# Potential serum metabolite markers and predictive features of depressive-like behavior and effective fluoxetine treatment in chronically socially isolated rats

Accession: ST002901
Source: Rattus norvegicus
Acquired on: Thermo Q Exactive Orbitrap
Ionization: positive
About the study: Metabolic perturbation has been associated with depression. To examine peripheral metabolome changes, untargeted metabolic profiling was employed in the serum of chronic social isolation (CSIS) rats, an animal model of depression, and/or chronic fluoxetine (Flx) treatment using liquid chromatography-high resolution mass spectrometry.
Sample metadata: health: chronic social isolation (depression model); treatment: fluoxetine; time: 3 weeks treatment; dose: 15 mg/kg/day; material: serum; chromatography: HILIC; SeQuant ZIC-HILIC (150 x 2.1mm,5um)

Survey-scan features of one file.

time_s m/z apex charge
566 284.3304 5.9e4 -
569 129.1021 4.5e5 -
569 144.0653 3.0e5 -
569 114.0547 1.7e5 -
569 558.3167 1.4e5 -
569 225.9591 8.7e4 -
569 83.0400 8.6e4 -
569 184.9326 8.2e4 -
572 378.1596 1.1e6 -
572 168.0652 9.9e5 1
572 74.0599 4.9e5 -
572 88.0504 4.3e5 -
572 85.0283 4.1e5 -
572 357.1060 4.1e5 -
572 162.1121 4.0e5 -
572 145.0492 3.2e5 -
572 127.0387 2.1e5 -
572 85.0840 6.0e4 -
576 512.3337 1.4e6 -
576 142.0860 5.8e5 -
576 328.1381 5.5e5 -
576 159.1122 4.7e5 -
576 213.9824 4.0e5 -
576 203.0521 3.1e5 -
576 290.1226 2.9e5 -
576 310.1276 2.9e5 -
576 600.3283 2.8e5 -
576 218.1382 2.1e5 -
576 279.1330 2.0e5 -
576 146.0808 1.6e5 -
576 383.1152 1.1e5 -
576 223.9878 1.1e5 -
576 200.1276 8.5e4 -
576 174.1273 7.7e4 -
576 85.0605 4.6e4 -
579 815.6975 1.3e6 1
579 298.1487 1.2e6 -
579 76.0755 1.2e6 -
579 277.0885 8.0e5 -
579 80.0493 7.7e5 -
579 592.3229 7.2e5 -
579 758.5668 5.9e5 1
579 249.0080 5.9e5 -
579 576.3280 5.7e5 1
579 810.5982 5.0e5 1
579 786.5982 3.7e5 1
579 782.5661 3.0e5 1
579 552.3287 2.9e5 -
579 301.1709 2.3e5 -
579 784.5810 2.1e5 1
579 88.0755 2.1e5 -
579 814.6850 2.1e5 -
579 230.1380 2.0e5 -
579 111.0552 1.9e5 -
579 244.1173 1.6e5 -
579 802.6851 1.5e5 -
579 574.3145 1.5e5 -
579 704.5753 1.5e5 -
579 280.1380 1.3e5 -
579 79.0415 1.3e5 -
579 128.1067 1.2e5 -
579 806.5644 9.6e4 -
579 129.1045 7.1e4 -
582 136.0424 1.4e6 -
582 167.0811 7.8e5 -
582 118.0783 5.3e5 -
582 160.0964 3.6e5 -
582 142.1165 2.6e5 -
582 70.0650 1.5e5 -
582 82.0416 8.7e4 -
582 117.1021 7.6e4 -
582 83.0691 5.7e4 -
585 158.1076 1.1e6 -
585 338.0492 8.1e5 -
585 340.0463 5.1e5 -
585 336.0523 3.8e5 -
585 143.0811 3.2e5 -
585 342.0433 2.9e5 -
585 94.0524 2.8e5 -
585 721.0536 2.5e5 -
585 114.0913 2.0e5 -
585 444.0555 1.7e5 -
585 126.0340 5.9e4 -
589 112.1118 3.3e5 -
589 219.1333 1.6e5 -
592 158.1281 1.4e6 -
592 140.1067 4.5e5 -
592 172.9560 3.0e5 -
592 215.9792 1.1e5 -
592 174.9527 1.1e5 -
592 120.0653 9.2e4 -
592 98.0599 7.9e4 -
595 413.1365 1.4e6 -
595 248.1485 1.4e6 -
595 60.0445 6.9e5 -
595 67.0417 3.5e5 -
595 123.0852 3.3e5 -
595 367.1488 2.3e5 -
595 105.1102 1.5e5 -
598 295.1281 5.1e5 -
598 122.0267 2.9e5 -
598 530.2150 2.7e5 -
598 66.0339 1.7e5 -
601 144.0926 1.0e6 -
601 164.0700 8.1e5 -
601 160.0751 7.5e5 -
601 101.0696 3.1e5 -
601 88.1119 9.1e4 -
605 191.1045 1.4e6 -
605 156.0739 1.3e6 -
605 144.0807 4.6e5 -
605 65.2942 2.0e5 -
605 281.1491 1.9e5 -
608 180.0861 1.0e6 -
608 154.9896 6.7e5 -
608 138.9950 5.4e5 -
608 197.0002 3.9e5 -
608 224.0110 2.6e5 -
611 160.0352 5.9e5 -
611 61.0285 1.3e5 -
614 121.0806 1.4e6 -
614 157.0968 5.0e5 -
614 174.1120 3.8e5 -
614 68.0495 2.3e5 -
614 261.1439 8.8e4 -
617 138.0515 9.2e5 -
617 257.0210 3.5e5 -
617 128.0702 3.3e5 -
617 120.0652 2.1e5 -
617 786.5972 1.5e5 -
617 112.0757 9.2e4 -
621 456.1852 7.2e5 1
621 124.0389 6.8e5 -
621 256.0808 4.4e5 -
621 148.0965 4.0e5 -
621 106.0746 2.8e5 -
621 158.0808 2.7e5 -
621 104.0735 1.9e5 -
621 312.1100 1.4e5 -
621 61.0528 1.0e5 -
621 105.1102 9.7e4 -
621 83.0399 6.5e4 -
621 760.5789 6.5e4 -
624 245.1489 7.5e5 1
624 88.0755 4.9e5 1
624 88.0391 3.6e5 -
624 204.1227 3.1e5 -
624 195.1224 1.9e5 -
624 111.0552 1.7e5 -
624 142.1166 1.7e5 -
624 129.0656 1.3e5 -
624 120.0555 1.2e5 -
624 141.0656 1.0e5 -
624 151.0961 9.3e4 -
624 164.0914 9.2e4 -
624 160.0754 7.2e4 -
624 366.3353 7.0e4 -
624 88.0505 6.9e4 -
624 83.0674 5.7e4 -
624 152.0703 5.1e4 -
624 808.5810 4.2e4 -
624 148.0341 4.1e4 -
627 74.0963 1.3e6 -
627 86.0598 3.7e5 -
627 216.1226 1.1e5 -
627 80.9478 6.8e4 -
627 97.0395 5.2e4 -
627 126.0660 4.0e4 -
627 92.0367 3.9e4 -
627 113.0708 3.4e4 -
627 130.0609 2.8e4 -
630 134.0809 1.3e6 -
630 123.0550 6.5e5 1
630 105.0421 6.2e5 -
630 280.1383 6.0e5 1
630 194.1172 4.3e5 -
630 255.0969 4.1e5 -
630 62.0600 3.5e5 -
630 87.0439 2.1e5 -
630 231.1447 1.8e5 -
630 302.1201 1.1e5 -
630 173.0782 9.5e4 -
630 304.1496 8.2e4 -
630 155.1176 4.6e4 -
630 256.2991 3.7e4 -
630 232.1174 3.4e4 -
630 209.1380 3.1e4 -
630 118.1224 2.4e4 -
634 259.0918 8.6e5 -
634 262.1279 4.9e5 -
634 171.1488 2.4e5 -
634 146.1172 2.3e5 -
634 181.0081 1.1e5 -
634 160.0368 1.0e5 -
634 157.1083 1.0e5 -
634 234.1330 5.9e4 -
634 483.7842 3.9e4 -
637 123.0852 1.0e6 -
637 122.0710 9.5e5 -
637 143.0813 4.9e5 -
637 79.9891 4.8e5 -
637 156.1016 2.1e5 -
637 209.0539 1.3e5 -
637 215.1387 9.0e4 -
637 69.0447 7.8e4 -
637 96.0442 6.8e4 -
637 125.1072 6.3e4 -
637 97.0759 6.0e4 -
637 131.1621 4.5e4 -
641 166.0859 9.7e5 -
641 146.0808 5.2e5 -
641 102.0911 5.0e5 -
641 182.0573 4.9e5 -
644 60.0803 3.0e5 -
644 85.0270 9.3e4 -
644 79.0415 9.2e4 -
644 107.0602 6.2e4 -
647 162.1225 1.4e6 -
647 284.0288 9.7e5 -
647 140.9946 8.9e5 -
647 274.8727 4.6e5 -
647 144.0649 4.1e5 -
647 60.0807 3.5e5 -
647 112.8956 3.5e5 -
647 442.7953 2.8e5 -
647 358.8336 2.1e5 -
647 100.1115 1.7e5 -
647 276.8703 9.6e4 -
647 109.0714 6.8e4 -
650 166.9504 5.8e5 -
650 126.9206 3.9e5 -
650 190.9116 2.7e5 -
650 212.9557 2.7e5 -
650 80.9866 2.5e5 -
650 526.7557 2.3e5 -
654 162.1306 3.1e5 -
654 106.9503 1.8e5 -
654 103.0865 1.7e5 -
654 196.0734 1.5e5 -
654 83.0674 1.1e5 -
654 534.2945 6.9e4 -
657 134.0810 4.7e5 -
657 233.0782 2.1e5 -
657 87.0997 4.6e4 -
660 144.9820 1.2e6 1
660 195.0526 7.2e5 -
660 79.0290 4.1e5 -
660 184.0939 2.7e5 -
660 197.0005 2.2e5 -
660 102.1276 1.8e5 -
660 189.0516 8.3e4 -
660 215.1387 7.5e4 -
660 146.1172 6.9e4 -
660 131.1622 6.0e4 -
660 76.0756 5.9e4 -
660 122.0963 5.2e4 -
664 158.1173 8.7e5 -
664 182.9849 8.1e5 -
664 125.0150 3.9e5 -
664 138.9950 2.5e5 -
664 195.1223 1.6e5 -
664 230.1517 1.3e5 -
664 113.0291 1.2e5 -
664 267.1266 1.1e5 -
664 204.1227 9.9e4 -
664 69.0447 8.8e4 -
664 180.0213 8.7e4 -
664 88.1119 8.2e4 -
664 83.0701 6.5e4 -
664 83.0676 6.3e4 -
664 82.0525 5.1e4 -
664 256.2996 3.8e4 -
667 123.0853 1.0e6 1
667 88.0756 6.5e5 -
667 198.0871 5.0e5 -
667 60.0558 3.4e5 -
667 138.0547 3.4e5 -
667 442.1698 3.0e5 -
667 154.9900 1.8e5 -
667 163.0977 1.3e5 -
667 234.1333 1.1e5 -
667 126.0364 1.0e5 -
667 157.1081 9.9e4 -
667 124.0393 9.5e4 -
667 142.0859 9.4e4 -
667 142.1165 7.5e4 -
667 96.0442 7.0e4 -
667 142.1225 4.8e4 -
670 163.9775 8.4e5 -
670 148.0966 7.9e5 -
670 171.0761 7.4e5 -
670 84.0573 6.9e5 -
670 161.0918 5.3e5 -
670 114.0548 4.6e5 -
670 207.0568 4.5e5 -
670 166.0415 4.1e5 -
670 67.0417 3.9e5 -
670 88.0392 2.7e5 -
670 130.0496 2.7e5 -
670 96.0635 2.1e5 -
670 89.0708 2.0e5 -
670 124.0867 2.0e5 -
670 220.0884 1.6e5 -
670 168.0386 1.2e5 -
670 151.0963 9.1e4 -
670 224.0112 8.7e4 -
670 181.0589 6.7e4 -
670 155.1178 6.4e4 -
670 138.0911 6.3e4 -
670 239.0959 5.7e4 -
670 133.0605 5.5e4 -
670 137.1008 4.8e4 -
670 172.0964 4.3e4 -
674 117.0657 1.5e6 -
674 86.0599 1.2e6 -
674 245.0796 1.2e6 -
674 114.0660 6.9e5 -
674 162.0759 6.1e5 -
674 213.1230 4.9e5 -
674 820.4422 4.3e5 -
674 144.0653 3.7e5 -
674 129.1021 3.0e5 -
674 68.0495 2.7e5 -
674 171.1490 2.5e5 -
674 828.4287 2.2e5 -
674 174.0871 1.6e5 -
674 127.0121 1.4e5 -
674 227.1380 1.0e5 -
674 136.0755 8.0e4 -
674 111.0551 5.6e4 -
674 267.1716 4.6e4 -
674 128.1068 4.4e4 -
674 223.1063 3.4e4 -
677 91.0518 8.9e5 -
677 496.3389 8.9e5 1
677 524.3702 5.5e5 1
677 169.9855 4.9e5 -
677 520.3388 4.5e5 1
677 112.0755 4.4e5 -
677 84.0443 4.2e5 -
677 146.0809 3.7e5 -
677 75.0633 3.6e5 -
677 544.3389 2.6e5 1
677 98.0599 2.4e5 -
677 758.5677 2.2e5 1
677 522.3544 2.1e5 -
677 810.5979 1.2e5 -
677 782.5659 1.1e5 -
677 786.5969 1.1e5 -
677 228.1954 6.7e4 -
677 240.0783 6.1e4 -
677 703.5721 5.2e4 -
680 131.0814 1.2e6 -
680 133.1050 2.1e5 -
680 97.0759 1.4e5 -
680 380.2550 6.2e4 -
683 70.0651 7.5e5 -
683 83.0577 6.7e5 -
683 115.0864 7.5e4 -
683 158.0963 5.8e4 -
686 145.1051 1.8e5 -
690 105.0380 1.1e6 -
690 90.9733 7.6e5 -
690 90.9721 3.5e5 -
690 80.9478 9.2e4 -
693 270.9771 1.3e6 -
693 106.0392 1.2e6 -
693 784.8648 1.1e6 1
693 65.0129 9.8e5 -
693 852.8523 8.1e5 1
693 743.8639 8.0e5 -
693 771.3509 8.0e5 -
693 777.8570 6.5e5 -
693 703.3640 5.8e5 -
693 845.8446 5.8e5 -
693 641.8829 5.8e5 -
693 873.3326 5.5e5 -
693 675.8761 5.2e5 -
693 406.9518 4.4e5 -
693 82.0263 4.1e5 -
693 474.9394 3.8e5 -
693 601.3833 3.8e5 -
693 146.0187 3.6e5 -
693 812.3524 3.5e5 -
693 542.9268 3.0e5 -
693 873.8328 2.8e5 -
693 669.8715 2.4e5 -
693 610.9134 2.4e5 -
693 184.0943 2.4e5 -
693 202.9900 2.3e5 -
693 678.9006 2.3e5 -
693 132.9870 2.0e5 -
693 573.8956 2.0e5 -
693 90.7300 1.9e5 -
693 717.8811 1.9e5 -
693 518.3210 1.9e5 -
693 176.0293 1.8e5 -
693 744.3637 1.5e5 -
693 124.7235 1.4e5 -
693 73.7333 1.3e5 -
